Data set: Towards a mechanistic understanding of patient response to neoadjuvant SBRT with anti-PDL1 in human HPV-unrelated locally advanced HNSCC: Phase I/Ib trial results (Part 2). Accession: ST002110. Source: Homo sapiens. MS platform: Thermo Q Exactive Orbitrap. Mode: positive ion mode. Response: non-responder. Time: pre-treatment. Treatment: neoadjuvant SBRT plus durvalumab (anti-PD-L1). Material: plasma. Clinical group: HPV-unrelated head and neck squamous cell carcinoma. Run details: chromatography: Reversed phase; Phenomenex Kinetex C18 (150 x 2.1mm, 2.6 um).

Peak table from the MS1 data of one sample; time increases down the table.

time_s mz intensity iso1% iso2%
164 785.083 2.2e3 - -
165 209.013 4.7e3 - -
165 224.988 2.5e3 - -
165 806.060 2.3e3 - -
165 195.993 1.9e3 - -
165 216.986 1.6e3 - -
165 141.983 1.9e4 - -
165 350.341 3.5e3 - -
165 107.070 3.5e3 - -
165 116.071 1.6e3 - -
166 226.012 1.4e4 - -
166 333.299 4.7e3 - -
166 218.978 3.5e3 - -
166 793.592 2.9e3 - -
166 112.519 2.9e3 - -
166 151.097 1.8e3 - -
166 421.351 1.8e3 - -
166 454.292 2.3e4 22 -
166 223.988 2.3e4 - -
166 215.983 1.6e4 - -
166 355.281 1.4e4 25 -
166 394.352 1.1e4 26 -
166 482.404 1.0e4 - -
166 438.378 9.1e3 31 -
166 786.654 7.8e3 - -
166 526.431 7.8e3 30 -
166 443.334 7.7e3 27 -
166 760.641 6.0e3 - -
166 796.617 5.2e3 - -
166 788.669 4.5e3 27 -
166 377.326 4.3e3 - -
166 570.457 4.0e3 - -
166 773.653 2.8e3 - -
166 531.386 1.9e3 - -
166 867.542 1.9e3 - -
166 890.539 1.9e3 - -
166 774.541 1.8e3 - -
166 167.998 1.6e3 - -
166 771.607 1.5e3 - -
166 281.247 1.3e3 - -
167 468.308 4.6e4 32 5
167 490.290 1.2e4 28 -
167 156.991 8.8e3 - -
167 350.326 8.0e3 - -
167 476.274 7.3e3 22 -
167 700.571 4.6e3 - -
167 482.360 3.5e3 - -
167 487.360 3.4e3 - -
167 807.067 3.2e3 - -
167 820.524 2.8e3 - -
167 311.255 1.9e3 - -
167 815.633 1.8e3 - -
167 213.983 1.8e3 - -
167 198.017 1.7e3 - -
167 747.573 1.7e3 - -
167 333.334 1.6e3 - -
167 497.343 1.6e3 - -
167 130.050 1.6e3 - -
167 225.196 1.5e3 - -
167 550.627 1.4e3 - -
167 208.020 1.3e3 - -
167 531.407 1.9e3 - -
167 172.956 1.3e3 - -
167 79.042 1.2e3 - -
167 116.082 1.2e3 - -
168 81.045 5.2e4 - -
168 113.071 4.7e4 - -
168 208.015 5.6e3 - -
168 337.167 4.9e3 - -
168 120.055 4.0e3 - -
168 798.538 3.1e3 - -
168 690.562 2.4e3 - -
168 834.655 2.4e3 - -
168 305.303 2.1e3 - -
168 185.989 2.0e3 - -
168 226.159 1.6e3 - -
168 123.055 1.5e3 - -
168 480.308 2.0e4 - -
168 84.057 1.5e4 - -
168 112.021 5.1e3 - -
168 108.081 3.2e3 - -
168 106.950 3.0e3 - -
168 79.021 2.4e3 - -
168 221.994 1.7e3 - -
168 822.634 1.5e3 - -
168 139.050 1.2e3 - -
169 90.507 4.9e3 - -
169 195.088 1.3e3 - -
170 269.226 1.9e5 22 -
170 503.293 1.6e3 - -
170 105.953 3.2e4 - -
170 582.295 2.6e3 - -
170 121.023 2.4e3 - -
170 130.095 1.8e3 - -
170 767.067 1.2e3 - -
171 544.339 1.8e5 30 6
171 566.321 3.5e4 39 -
171 734.569 1.1e4 - -
171 481.311 5.8e3 - -
171 746.604 4.3e3 - -
171 836.668 3.8e3 - -
171 152.047 3.0e3 - -
171 624.281 2.4e3 - -
171 229.199 1.4e3 - -
171 520.339 1.2e5 34 5
171 542.321 2.6e4 29 -
171 787.662 1.0e4 - -
171 256.263 8.6e3 - -
171 769.593 6.2e3 - -
171 512.334 4.3e3 - -
171 178.991 3.4e3 - -
171 839.513 3.3e3 - -
171 829.554 3.2e3 - -
171 158.986 3.2e3 - -
171 199.015 3.1e3 - -
171 745.556 2.2e3 - -
171 600.280 1.8e3 - -
171 211.131 1.7e3 - -
171 300.633 1.7e3 - -
172 120.025 4.6e3 - -
172 143.981 3.0e3 - -
172 407.748 2.8e3 - -
172 105.953 4.7e4 - -
172 792.551 4.3e3 - -
172 754.536 2.9e3 - -
172 727.569 2.8e3 - -
172 91.504 2.5e3 - -
172 299.258 2.4e3 - -
172 184.112 2.2e3 - -
172 797.083 2.0e3 - -
172 85.067 1.8e3 - -
172 100.011 1.4e3 - -
173 112.519 3.1e3 - -
173 103.075 1.8e3 - -
174 140.082 3.9e4 - -
174 282.279 1.2e4 - -
174 179.093 1.2e4 - -
174 152.082 4.2e3 - -
174 771.070 2.2e3 - -
174 178.949 1.7e3 - -
174 116.082 1.5e3 - -
174 81.045 5.1e4 - -
174 494.323 3.6e4 25 -
174 163.133 1.0e4 - -
174 98.071 9.5e3 - -
174 516.305 9.0e3 - -
174 744.553 5.6e3 - -
174 508.376 4.5e3 50 -
174 753.560 3.9e3 34 -
174 120.055 3.9e3 - -
174 175.954 3.7e3 - -
174 149.082 3.2e3 - -
174 784.076 3.1e3 - -
174 138.102 2.7e3 - -
174 779.540 2.5e3 - -
174 751.572 2.5e3 - -
174 838.628 2.5e3 - -
174 151.123 2.2e3 - -
174 108.068 2.0e3 - -
174 254.247 2.0e3 - -
174 666.603 1.9e3 - -
174 198.017 1.8e3 - -
174 182.154 1.8e3 - -
174 299.110 1.7e3 - -
174 116.071 1.6e3 - -
174 698.528 1.4e3 - -
175 438.297 3.6e3 - -
175 767.575 2.5e3 - -
175 90.091 1.4e3 - -
175 268.263 8.0e3 - -
176 778.536 4.4e3 - -
176 824.554 3.7e3 - -
176 857.585 3.1e3 60 -
176 517.309 2.8e3 - -
176 864.521 2.5e3 - -
176 820.618 2.4e3 - -
176 228.232 2.1e3 - -
176 781.618 2.0e3 - -
176 550.628 1.7e3 - -
177 231.928 1.4e3 - -
178 104.107 1.1e4 - -
178 226.180 9.5e3 - -
178 482.324 3.9e3 - -
178 354.337 3.3e3 - -
178 219.976 3.3e3 - -
178 829.554 3.2e3 - -
178 798.538 3.1e3 - -
178 797.084 2.5e3 139 -
178 336.326 2.2e3 - -
178 209.153 2.2e3 - -
178 198.185 1.7e3 - -
178 333.335 1.7e3 - -
178 768.589 1.0e4 - -
178 174.957 1.0e4 - -
178 757.556 6.9e3 - -
178 752.557 6.1e3 - -
178 570.355 5.9e3 41 -
178 540.447 4.1e3 - -
178 730.538 3.6e3 54 -
178 839.512 3.0e3 - -
